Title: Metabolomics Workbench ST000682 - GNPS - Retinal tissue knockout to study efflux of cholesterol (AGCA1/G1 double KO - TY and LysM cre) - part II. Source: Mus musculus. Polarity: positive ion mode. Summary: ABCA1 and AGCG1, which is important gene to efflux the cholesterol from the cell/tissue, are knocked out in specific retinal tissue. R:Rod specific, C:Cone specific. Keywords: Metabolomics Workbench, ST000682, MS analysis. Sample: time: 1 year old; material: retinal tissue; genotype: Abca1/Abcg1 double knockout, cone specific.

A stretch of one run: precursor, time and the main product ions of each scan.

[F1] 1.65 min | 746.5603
133.086  5
177.112  4
415.257  4
517.370  4
547.333  14
583.440  1
600.469  28
615.348  11
729.535  2
746.563  100

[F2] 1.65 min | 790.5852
133.086  5
177.111  5
547.330  17
591.357  10
600.467  15
615.350  7
746.565  100
790.590  92

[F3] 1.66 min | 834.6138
133.085  5
547.331  9
591.353  16
600.467  8
635.386  7
746.563  63
790.589  100
834.613  85

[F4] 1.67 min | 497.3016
104.108  5
125.000  5
184.073  100
185.076  8
239.150  7
313.275  5
314.343  4
407.341  9
424.365  16
478.331  26
479.332  10

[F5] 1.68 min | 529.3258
59.063  4
184.073  52
497.345  4
504.347  7
510.350  36
522.356  100
529.326  8

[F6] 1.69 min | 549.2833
59.063  19
184.073  12
437.189  4
473.127  5
485.264  20
497.346  4
504.340  4
504.362  5
510.359  21
522.356  100
529.185  8
529.326  11
544.340  57
549.284  68

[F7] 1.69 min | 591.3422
59.063  20
119.086  11
149.024  25
205.084  28
271.134  11
279.123  5
279.161  60
289.144  12
373.217  4
413.194  9
421.204  17
423.225  21
437.193  6
473.120  8
485.261  8
496.341  7
510.363  14
522.354  57
529.185  5
533.344  6
539.269  6
544.346  38
547.270  15
549.289  60
549.396  6
557.295  94
564.200  6
564.323  28
574.321  53
574.386  5
591.345  100

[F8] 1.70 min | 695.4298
149.023  8
205.085  11
279.159  43
289.149  6
367.195  27
413.204  6
421.206  16
423.220  13
437.192  7
485.257  4
510.365  6
522.357  35
529.192  7
529.341  10
531.206  5
533.351  4
544.337  25
547.268  4
549.285  42
549.334  4
557.292  64
564.322  19
574.320  30
574.428  5
580.531  15
591.344  100
591.391  6
591.416  5

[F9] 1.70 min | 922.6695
503.305  21
702.537  100
922.665  18

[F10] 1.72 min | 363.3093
89.063  6
133.084  7
149.021  6
151.100  5
152.061  6
155.015  11
171.014  26
195.128  21
221.108  14
237.101  33
239.229  5
286.239  5
294.191  5
299.186  10
299.201  9
302.191  7
303.137  11
303.152  5
303.181  100
303.227  7
307.226  6
311.134  9
311.227  6
311.301  14
317.199  18
320.115  5
320.224  27
323.296  11
335.207  5
341.091  18
341.111  12
341.156  10
341.230  16
341.265  74
341.312  11
363.308  6

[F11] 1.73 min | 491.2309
165.032  7
183.042  14
229.003  21
429.319  100
435.170  54
465.393  6
491.230  11

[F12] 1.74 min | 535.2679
59.063  15
429.318  8
433.270  5
435.170  7
492.344  100
535.269  34

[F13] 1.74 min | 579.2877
301.142  38
429.319  9
433.271  5
435.168  9
492.345  100
535.267  56

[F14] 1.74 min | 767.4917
459.280  24
658.510  100
767.491  23

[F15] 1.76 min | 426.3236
133.086  11
195.122  24
239.148  7
240.153  11
241.155  14
363.311  35
380.332  17
385.293  100
385.335  6
401.152  11
401.267  52
401.336  5
409.284  5
409.337  12
421.235  12
421.315  5
421.348  10

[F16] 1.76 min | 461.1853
133.087  9
195.122  16
239.151  13
240.153  20
241.155  21
299.189  8
317.193  7
363.309  33
368.263  7
380.336  17
385.202  9
385.292  100
401.152  6
401.201  4
401.267  47
409.268  13
409.343  20
421.234  14
421.307  11
421.360  14
426.202  15
426.283  6
426.313  13
426.365  90
459.281  4
461.183  7

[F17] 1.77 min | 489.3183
165.031  20
183.042  29
229.003  61
379.112  14
385.292  7
426.366  8
435.171  100
477.217  50
489.317  29

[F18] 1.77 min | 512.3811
89.062  5
124.999  4
133.085  16
165.030  9
177.109  7
183.042  13
184.072  72
185.076  33
186.079  24
229.003  45
327.200  35
363.313  5
379.106  17
385.292  9
401.263  5
416.217  5
426.204  4
426.358  12
435.169  100
477.215  60
489.222  5
489.320  55
494.344  4
495.389  25

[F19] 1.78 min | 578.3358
88.112  7
146.982  9
327.287  15
435.169  7
473.261  39
477.217  5
512.363  15
512.411  9
532.337  100
578.336  12

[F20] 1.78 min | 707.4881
415.254  22
614.483  100
707.487  36

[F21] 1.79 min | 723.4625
415.254  21
614.481  100
644.490  6
707.488  61
723.466  94

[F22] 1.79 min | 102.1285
60.047  100
60.083  66
102.128  96

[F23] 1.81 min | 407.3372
151.095  100
282.278  10
319.288  22
336.313  22

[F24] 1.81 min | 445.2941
59.063  17
133.086  6
151.096  100
155.006  6
169.160  8
282.287  24
283.267  5
285.338  4
300.290  8
319.110  10
319.286  53
336.129  10
336.312  36
407.192  12
407.266  5
407.298  7
407.323  6
407.350  7
445.290  42

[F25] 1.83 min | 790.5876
547.331  18
570.460  7
591.357  4
679.435  12
746.563  100
790.585  46

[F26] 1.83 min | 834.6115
547.330  15
570.462  5
591.362  11
679.439  9
746.564  100
790.587  83
834.611  15

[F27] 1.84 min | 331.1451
150.027  4
205.103  8
220.124  60
235.148  100
322.277  28
331.148  14

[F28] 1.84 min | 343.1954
139.004  8
149.023  4
157.015  6
163.073  6
205.098  12
220.125  85
223.144  6
235.147  100
302.145  9
305.258  4
322.274  35
331.146  13
331.209  9
343.194  54

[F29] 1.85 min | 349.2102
139.003  9
149.022  6
157.012  8
220.125  67
221.140  5
223.147  6
235.149  93
236.148  6
269.128  5
284.278  4
302.143  14
305.251  6
322.275  32
331.149  14
331.209  15
343.148  4
343.197  84
349.212  100

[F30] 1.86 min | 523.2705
59.063  29
184.073  75
327.288  7
492.344  32
510.356  100
523.275  34

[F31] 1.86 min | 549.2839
59.063  68
104.108  6
119.086  10
120.088  4
184.073  44
327.284  5
435.169  6
437.183  4
489.238  4
490.241  34
492.346  31
510.355  100
522.357  39
523.274  50
523.325  5
523.357  15
532.278  24

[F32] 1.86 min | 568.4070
184.073  13
492.343  6
510.354  100
549.301  21
568.407  12

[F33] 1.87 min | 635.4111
184.073  17
492.347  7
510.356  100
549.295  8
568.411  8
635.411  42

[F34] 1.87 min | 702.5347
89.061  1
133.086  5
177.111  3
221.138  1
459.279  1
503.305  16
510.355  11
568.408  1
635.414  12
663.465  19
685.503  2
702.535  100

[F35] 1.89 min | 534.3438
133.086  4
327.202  46
475.268  14
509.406  8
516.367  4
517.259  5
526.431  100
534.343  43

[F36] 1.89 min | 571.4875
133.087  11
177.113  6
371.228  23
372.231  27
489.238  20
526.435  9
531.273  9
534.342  6
548.313  100
554.437  7

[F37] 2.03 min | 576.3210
88.113  16
119.086  6
133.065  2
239.149  7
263.129  3
307.118  1
397.201  3
411.180  1
421.352  5
438.296  1
438.379  8
531.272  18
576.324  100

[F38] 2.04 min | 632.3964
102.129  22
531.274  9
576.323  53
576.417  5
632.393  100

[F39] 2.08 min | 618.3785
88.113  18
531.275  2
589.328  11
616.410  1
618.378  100

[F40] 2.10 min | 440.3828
133.086  9
134.091  6
239.146  9
240.153  17
241.155  16
397.202  14
403.287  11
423.361  14
425.268  100
440.387  31
